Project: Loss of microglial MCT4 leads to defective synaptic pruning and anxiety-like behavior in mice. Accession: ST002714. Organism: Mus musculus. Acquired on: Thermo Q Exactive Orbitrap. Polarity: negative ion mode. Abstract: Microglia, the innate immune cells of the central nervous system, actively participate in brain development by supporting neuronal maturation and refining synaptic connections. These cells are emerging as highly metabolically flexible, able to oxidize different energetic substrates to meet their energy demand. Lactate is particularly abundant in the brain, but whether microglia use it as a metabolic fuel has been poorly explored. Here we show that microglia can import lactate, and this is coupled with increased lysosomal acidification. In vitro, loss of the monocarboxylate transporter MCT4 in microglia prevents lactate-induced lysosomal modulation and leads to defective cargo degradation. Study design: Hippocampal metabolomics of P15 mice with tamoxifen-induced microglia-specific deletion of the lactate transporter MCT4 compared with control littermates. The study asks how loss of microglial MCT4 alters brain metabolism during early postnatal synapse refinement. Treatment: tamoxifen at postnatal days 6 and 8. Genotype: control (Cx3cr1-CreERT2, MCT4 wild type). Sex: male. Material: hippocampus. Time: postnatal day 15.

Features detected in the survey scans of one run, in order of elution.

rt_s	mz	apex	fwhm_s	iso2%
201	129.019	6.9e3	3	-
201	172.957	6.4e3	3	-
201	128.011	2.6e4	7	-
201	192.031	6.4e3	5	-
201	170.022	6.2e3	3	-
202	97.064	5.5e3	3	-
203	818.590	6.8e3	9	-
203	73.028	5.8e3	5	-
203	226.073	6.3e3	4	-
203	736.491	5.8e3	2	-
204	237.053	6.5e3	4	-
204	253.084	5.9e3	3	-
204	116.932	1.3e4	18	-
204	451.324	9.2e3	6	-
204	306.200	8.5e3	8	-
204	273.134	8.2e3	9	-
204	468.289	7.9e3	3	-
204	369.268	5.6e3	5	-
204	125.059	4.8e3	2	-
205	197.057	3.1e4	11	-
205	169.014	1.9e4	3	-
205	154.027	1.5e4	15	-
205	170.010	9.6e3	17	-
205	214.036	8.7e3	4	-
205	188.020	8.3e3	12	-
205	176.045	7.9e3	10	-
205	203.056	6.5e3	11	-
206	485.271	7.7e3	18	-
206	379.252	6.5e4	3	-
206	319.240	3.6e4	3	-
206	329.269	2.3e4	2	-
207	445.371	4.3e4	3	-
207	757.656	1.8e4	2	-
207	321.238	1.4e4	2	-
207	215.068	9.4e3	34	-
207	136.990	7.5e3	6	-
207	173.045	6.6e4	47	-
208	311.168	1.1e5	16	-
208	510.364	1.0e5	23	-
208	186.077	1.0e5	35	-
208	171.066	1.0e5	34	-
208	325.184	8.8e4	25	-
208	163.061	7.0e4	30	-
208	121.028	6.5e4	21	-
208	213.089	6.4e4	10	-
208	198.078	5.7e4	15	-
208	339.199	5.5e4	16	-
208	225.089	4.7e4	15	-
208	173.082	4.6e4	9	-
208	158.911	4.6e4	70	-
208	277.051	4.6e4	23	-
208	161.082	4.4e4	10	-
208	123.055	4.4e4	35	-
208	297.153	4.0e4	39	-
208	200.093	3.9e4	10	-
208	146.071	3.8e4	35	-
208	180.033	3.7e4	15	-
208	174.077	3.6e4	14	-
208	293.179	3.5e4	37	-
208	156.055	3.2e4	6	-
208	148.061	2.8e4	7	-
208	252.100	2.7e4	10	-
208	205.072	2.7e4	35	-
208	210.078	2.6e4	11	-
208	168.988	2.5e4	60	-
208	227.104	2.5e4	5	-
208	188.093	2.5e4	9	-
208	237.089	2.4e4	14	-
208	125.899	2.2e4	10	-
208	187.073	2.1e4	16	-
208	248.080	1.8e4	39	-
208	162.077	1.8e4	9	-
208	119.060	1.8e4	30	-
208	226.084	1.8e4	4	-
208	190.072	1.7e4	14	-
208	239.104	1.7e4	13	-
208	201.088	1.6e4	15	-
208	266.116	1.6e4	4	-
208	216.088	1.6e4	8	-
208	238.084	1.5e4	10	-
208	228.088	1.3e4	12	-
208	229.084	1.3e4	35	-
208	240.100	1.2e4	34	-
208	215.104	1.2e4	7	-
208	236.096	1.2e4	44	-
208	197.082	1.2e4	39	-
208	137.890	1.2e4	7	-
208	204.088	1.2e4	34	-
208	151.061	1.2e4	30	-
208	133.990	1.1e4	44	-
208	224.093	1.1e4	33	-
208	243.100	1.1e4	11	-
208	251.105	1.1e4	34	-
208	195.067	1.1e4	21	-
208	78.917	9.3e3	15	-
208	176.093	9.1e3	10	-
208	213.015	9.1e3	22	-
208	80.915	8.6e3	19	-
208	149.993	8.5e3	12	-
208	110.043	8.3e3	8	-
208	193.072	8.2e3	6	-
208	164.082	8.1e3	3	-
208	513.357	7.7e3	14	-
208	242.985	6.2e3	6	-
208	157.086	5.8e3	4	-
208	160.910	4.8e4	62	-
208	703.597	1.9e4	18	-
208	569.328	1.5e4	23	-
208	149.082	1.1e4	12	-
208	250.084	9.5e3	21	-
208	191.093	8.8e3	17	-
208	222.078	7.9e3	17	-
208	174.066	7.5e3	20	-
208	122.071	6.0e3	8	-
209	128.011	2.7e4	3	-
209	108.038	2.3e4	25	-
209	235.073	1.1e4	21	-
209	105.008	1.0e4	3	-
209	203.056	8.5e3	3	-
210	125.899	1.9e4	2	-
210	117.054	6.2e3	6	-
210	73.028	6.7e3	7	-
211	111.007	5.6e3	5	-
212	129.044	8.0e3	5	-
212	409.311	3.4e4	2	-
212	641.569	1.1e4	18	-
212	161.912	6.8e3	3	-
212	655.457	6.4e3	5	-
212	818.591	6.1e3	5	-
212	237.098	6.0e3	5	-
212	187.097	5.8e3	5	-
212	228.100	5.8e3	2	-
212	243.087	5.0e3	3	-
213	212.978	1.5e4	36	-
213	421.148	8.5e3	14	-
213	792.552	8.3e3	5	-
213	369.257	6.7e3	5	-
214	453.271	6.1e3	5	-
215	241.108	7.2e3	10	-
215	513.363	7.1e3	4	-
215	617.481	1.7e4	19	-
215	393.296	1.4e4	22	-
215	306.200	9.5e3	19	-
215	776.550	8.4e3	7	-
215	536.407	8.1e3	17	-
216	212.057	1.4e4	8	-
216	190.036	1.4e4	8	-
216	179.056	8.5e3	10	-
216	188.020	6.8e3	4	-
216	103.016	4.0e4	6	-
216	183.041	1.9e4	9	-
216	145.027	1.1e4	12	-
216	133.027	9.7e3	7	-
216	210.041	9.6e3	10	-
216	154.040	9.6e3	7	-
216	211.037	9.5e3	10	-
216	174.030	9.4e3	5	-
216	117.027	9.0e3	4	-
216	158.022	8.8e3	8	-
216	239.068	8.5e3	27	-
216	222.053	7.8e3	5	-
216	223.037	7.6e3	6	-
216	156.019	7.5e3	6	-
216	214.036	7.2e3	3	-
216	170.010	7.0e3	6	-
216	192.031	6.9e3	4	-
216	201.041	6.9e3	12	-
216	145.998	6.8e3	3	-
216	140.009	6.7e3	4	-
216	200.020	6.5e3	3	-
217	241.084	9.8e3	12	-
217	226.073	6.6e3	6	-
217	106.043	3.0e4	9	-
217	118.917	1.9e4	5	-
217	148.070	8.5e3	8	-
217	176.093	8.2e3	7	-
217	160.867	7.4e3	4	-
217	119.975	7.1e3	3	-
217	164.082	6.9e3	4	-
217	108.032	6.5e3	7	-
217	218.104	5.8e3	5	-
218	276.029	2.4e4	4	-
218	419.151	1.6e4	24	-
218	264.100	1.1e4	21	-
218	279.029	8.9e3	4	-
218	131.060	6.5e3	5	-
218	701.594	1.1e5	19	-
218	341.174	1.1e5	21	44
218	121.028	6.4e4	3	-
218	443.242	4.8e4	19	-
218	467.286	3.2e4	31	-
218	445.238	2.0e4	16	-
218	425.185	1.8e4	19	-
218	180.032	1.8e4	4	-
218	653.458	1.7e4	7	-
218	84.019	9.4e3	23	-
218	367.214	9.2e3	7	-
218	237.098	8.2e3	8	-
218	145.038	8.1e3	7	-
218	239.092	8.1e3	5	-
